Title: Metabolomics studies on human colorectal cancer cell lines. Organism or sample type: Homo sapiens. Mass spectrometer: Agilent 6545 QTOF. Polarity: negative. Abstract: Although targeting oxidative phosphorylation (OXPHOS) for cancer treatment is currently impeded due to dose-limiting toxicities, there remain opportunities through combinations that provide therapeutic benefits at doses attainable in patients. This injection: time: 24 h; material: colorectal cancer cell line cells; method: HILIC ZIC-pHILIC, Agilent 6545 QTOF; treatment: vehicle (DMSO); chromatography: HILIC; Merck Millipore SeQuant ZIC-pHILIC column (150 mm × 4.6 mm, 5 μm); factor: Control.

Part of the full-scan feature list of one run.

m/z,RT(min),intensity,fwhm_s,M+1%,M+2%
484.903,28.22,5.0e3,5,-,-
370.890,28.22,2.5e3,5,-,-
417.095,28.24,1.1e4,15,-,-
137.951,28.25,2.2e3,22,-,-
238.145,28.30,3.4e3,21,-,-
435.105,28.36,5.7e3,9,-,-
188.035,28.36,3.5e3,133,-,-
294.892,28.37,4.5e3,9,-,-
484.901,28.37,2.6e3,10,-,-
293.911,28.39,3.6e3,20,-,-
274.901,28.39,2.2e3,11,-,-
294.908,28.43,2.9e3,5,-,-
418.099,28.43,2.6e3,12,-,-
326.035,28.44,3.6e3,7,-,-
138.938,28.45,3.1e3,38,-,-
156.960,28.46,5.6e3,10,-,-
336.919,28.50,3.0e3,16,-,-
155.962,28.52,7.2e3,43,-,-
417.094,28.55,8.9e3,5,-,-
156.946,28.56,1.0e4,52,-,-
166.070,28.56,2.2e3,93,-,-
352.878,28.56,2.1e3,11,-,-
96.990,28.57,5.6e3,7,-,-
169.098,28.62,2.7e3,21,-,-
312.900,28.63,2.8e3,40,-,-
310.922,28.64,6.9e3,5,-,-
262.144,28.64,3.0e3,45,-,-
418.098,28.68,2.9e3,11,-,-
260.129,28.70,2.4e3,7,-,-
417.095,28.71,9.6e3,9,-,-
116.941,28.72,8.7e3,5,-,-
326.033,28.72,4.3e3,51,-,-
411.112,28.73,8.8e3,5,-,-
267.179,28.73,8.0e3,5,-,-
93.035,28.73,7.4e3,5,-,-
426.079,28.73,5.4e3,7,-,-
61.989,28.73,4.6e3,7,-,-
99.926,28.73,4.6e3,7,-,-
93.047,28.73,4.4e3,3,-,-
334.544,28.73,4.0e3,3,-,-
61.999,28.73,2.9e3,5,-,-
99.938,28.73,2.2e3,11,-,-
338.970,28.74,1.1e4,5,-,-
231.005,28.74,1.0e4,5,-,-
467.139,28.74,1.0e4,4,-,-
223.188,28.74,9.1e3,5,-,-
208.934,28.74,8.9e3,4,-,-
361.999,28.74,8.8e3,4,-,-
238.996,28.74,8.4e3,4,-,-
350.859,28.74,8.0e3,5,-,-
441.126,28.74,7.5e3,5,37,-
388.968,28.74,7.2e3,5,-,-
181.006,28.74,7.1e3,5,-,-
286.911,28.74,7.0e3,5,-,-
176.912,28.74,7.0e3,4,-,-
131.006,28.74,6.4e3,5,-,-
192.911,28.74,6.3e3,5,-,-
294.982,28.74,6.2e3,5,-,-
240.178,28.74,6.1e3,4,-,-
188.998,28.74,6.1e3,5,-,-
244.985,28.74,5.8e3,5,-,-
293.196,28.74,5.8e3,11,-,-
306.076,28.74,5.5e3,35,-,-
338.992,28.74,5.3e3,7,-,-
92.996,28.74,4.7e3,6,-,-
208.951,28.74,4.7e3,4,-,-
199.006,28.74,4.6e3,6,-,-
438.964,28.74,4.6e3,6,-,-
268.162,28.74,4.5e3,6,-,-
414.123,28.74,4.3e3,6,-,-
210.930,28.74,4.2e3,3,-,-
156.996,28.74,4.2e3,3,-,-
178.994,28.74,4.2e3,4,-,-
128.996,28.74,3.8e3,3,-,-
200.985,28.74,3.7e3,5,-,-
466.892,28.74,3.6e3,5,-,-
286.932,28.74,3.4e3,4,-,-
139.999,28.74,3.2e3,5,-,-
222.982,28.74,3.1e3,3,-,-
228.990,28.74,2.9e3,6,-,-
179.009,28.74,2.8e3,3,-,-
225.149,28.74,2.5e3,5,-,-
240.996,28.74,2.1e3,4,-,-
280.983,28.75,1.0e4,5,-,-
388.890,28.75,9.8e3,5,-,-
288.995,28.75,8.8e3,5,-,-
466.867,28.75,8.0e3,6,-,-
388.911,28.75,5.6e3,6,-,-
322.976,28.75,3.8e3,3,-,-
545.105,28.75,3.7e3,7,-,-
313.930,28.75,3.4e3,35,-,-
245.004,28.75,3.3e3,5,-,-
172.007,28.75,3.2e3,4,-,-
295.001,28.75,3.2e3,4,-,-
376.855,28.75,3.2e3,6,-,-
288.906,28.75,3.0e3,5,-,-
488.959,28.75,2.9e3,4,-,-
95.992,28.77,1.0e4,6,-,-
551.822,28.77,9.4e3,3,-,-
606.854,28.77,8.5e3,5,50,-
